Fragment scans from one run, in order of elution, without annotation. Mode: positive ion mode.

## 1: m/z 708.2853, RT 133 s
mid: 50.065, 123.876, 187.071, 202.829, 235.106, 329.176, 386.684, 413.119 | high: 199.108, 227.104 | top: 70.065, 207.113, 302.135

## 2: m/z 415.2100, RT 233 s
low: 103.959, 196.829, 204.907, 293.033 | mid: 129.028 | high: 397.196 | top: 415.207

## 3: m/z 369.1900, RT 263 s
low: 204.069, 213.081, 230.077, 231.092, 255.844, 259.124, 270.109, 289.804, 312.834 | mid: 241.111, 251.096, 287.117 | high: 229.075, 247.087, 333.174, 351.184 | top: 269.106, 369.195

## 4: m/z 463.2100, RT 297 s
mid: 63.933, 100.904, 168.055, 259.302, 282.289, 338.265, 389.160, 390.712, 410.187, 428.197, 463.214 | high: 407.167, 445.205 | top: 409.183, 427.193

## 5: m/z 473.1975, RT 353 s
low: 129.872, 161.194, 246.990 | mid: 136.931, 190.963 | high: 154.942, 172.952, 210.968, 228.979, 319.195, 337.207, 455.189 | top: 473.199

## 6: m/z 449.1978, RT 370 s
low: 87.979, 146.119, 355.389 | mid: 136.932, 183.042, 393.170 | high: 154.942, 190.963, 210.968, 228.979 | top: 172.953, 449.198

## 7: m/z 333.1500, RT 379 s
mid: 55.935, 72.937, 90.947, 93.070, 165.000, 165.971, 201.036, 215.053, 227.052, 275.073, 279.082, 285.130, 330.126 | high: 281.098, 283.114, 329.120 | top: 331.136, 333.151

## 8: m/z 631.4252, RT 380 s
low: 318.183, 358.205 | mid: 336.193 | high: 317.179, 353.201 | top: 335.190

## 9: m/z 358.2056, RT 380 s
low: 333.174 | mid: 56.965, 336.193 | high: 317.179, 353.201 | top: 335.189

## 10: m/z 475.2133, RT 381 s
low: 81.070, 192.957, 246.989, 253.263, 340.229, 472.197 | mid: 136.931, 137.001, 155.011, 190.963, 321.209, 457.202 | high: 154.942, 172.952, 210.968, 228.979, 339.222 | top: 475.214

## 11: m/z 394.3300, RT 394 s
low: 54.907, 67.040, 68.088, 213.826, 385.305 | mid: 335.166 | top: 394.330

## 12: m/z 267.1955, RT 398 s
low: 130.826, 135.119 | mid: 57.070, 67.055, 69.070, 81.070, 93.070, 95.085, 107.085, 119.085, 139.112, 147.117, 183.117, 220.907, 244.241 | high: 151.112, 249.185 | top: 267.194

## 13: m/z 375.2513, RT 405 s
mid: 69.892, 81.026, 91.929, 96.011, 108.943, 109.046, 124.008, 256.792, 257.143, 274.794, 275.153 | high: 335.189 | top: 353.201, 375.250

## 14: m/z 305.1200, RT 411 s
mid: 51.019, 55.935, 81.070, 90.948, 91.054, 91.926, 116.015, 121.102, 165.972, 168.994, 303.105 | top: 305.120

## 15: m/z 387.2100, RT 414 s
mid: 56.965, 72.922, 145.855, 267.164, 341.200 | top: 285.174, 303.184

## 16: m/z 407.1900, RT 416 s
low: 90.948 | mid: 241.053, 281.099, 329.122, 331.135, 332.151, 407.186 | high: 334.154 | top: 333.151

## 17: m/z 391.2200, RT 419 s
low: 56.965, 81.070, 96.985, 132.940, 149.023, 303.087, 319.189 | mid: 318.184 | high: 126.022, 335.189 | top: 317.179

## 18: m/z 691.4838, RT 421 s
mid: 75.980, 86.097, 105.981, 124.907, 133.874, 184.073, 272.331 | high: 317.179, 321.210 | top: 339.221, 357.233

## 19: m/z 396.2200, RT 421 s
mid: 158.995, 173.010, 174.991, 329.156, 341.895, 343.042, 386.810, 394.017 | high: 189.006, 201.042, 335.168, 373.191 | top: 337.182, 355.191

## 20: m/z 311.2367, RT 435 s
mid: 67.055, 69.070, 81.070, 83.086, 95.086, 121.101, 131.086, 157.101, 159.081, 171.117, 185.133, 209.132, 213.165, 223.149, 227.179, 237.164 | high: 293.226 | top: 311.235

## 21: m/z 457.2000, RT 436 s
mid: 72.938, 108.958, 126.984, 134.990, 138.984, 149.004, 150.984, 165.971, 175.021, 179.016, 183.982, 213.036, 227.053, 381.151 | high: 90.948, 165.000, 384.171 | top: 383.168

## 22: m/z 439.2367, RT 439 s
low: 75.044, 360.222 | mid: 113.000, 320.198, 338.209, 393.231 | top: 319.195, 337.205

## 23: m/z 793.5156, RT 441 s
low: 394.236 | mid: 320.198, 338.208, 439.238 | high: 393.231 | top: 319.195, 337.205

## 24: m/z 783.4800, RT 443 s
low: 184.074, 338.208, 360.220, 394.237, 689.984 | mid: 320.198, 429.207 | high: 393.231 | top: 319.194, 337.205

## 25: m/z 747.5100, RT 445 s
mid: 120.954, 184.074, 212.759, 320.197, 393.232 | top: 319.194, 337.206

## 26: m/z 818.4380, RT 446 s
low: 87.944, 162.908, 184.073, 229.854, 288.147, 343.195, 386.933, 429.161, 452.166 | mid: 165.931, 323.196, 326.216, 428.159, 818.436 | high: 62.982, 88.998 | top: 325.212

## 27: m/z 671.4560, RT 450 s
mid: 318.182, 393.232 | high: 319.194, 335.190, 337.205 | top: 317.179

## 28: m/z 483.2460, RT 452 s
low: 58.069, 60.053 | mid: 134.104, 205.802, 269.830, 339.240, 339.782, 341.306, 353.256 | high: 62.982, 124.937, 170.980 | top: 437.206, 483.245

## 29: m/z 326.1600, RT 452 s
mid: 199.026 | high: 116.984, 131.000, 143.001, 145.016, 158.995, 170.995, 177.006, 185.011, 187.027, 191.022, 203.021, 303.146, 321.156 | top: 116.972, 173.011, 174.990, 189.006

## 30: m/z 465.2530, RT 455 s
low: 115.930, 116.851, 209.144, 231.898, 270.195, 345.252, 348.879, 384.061, 403.881, 447.066 | mid: 346.215, 363.223, 383.060 | top: 345.211

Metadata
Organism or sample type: Mus musculus
Instrument: Q Exactive
Material: ileum
Method: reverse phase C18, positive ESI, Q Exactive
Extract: methanol-water (1:1)
Data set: ABX 3D Mouse Plates 1-16
MassIVE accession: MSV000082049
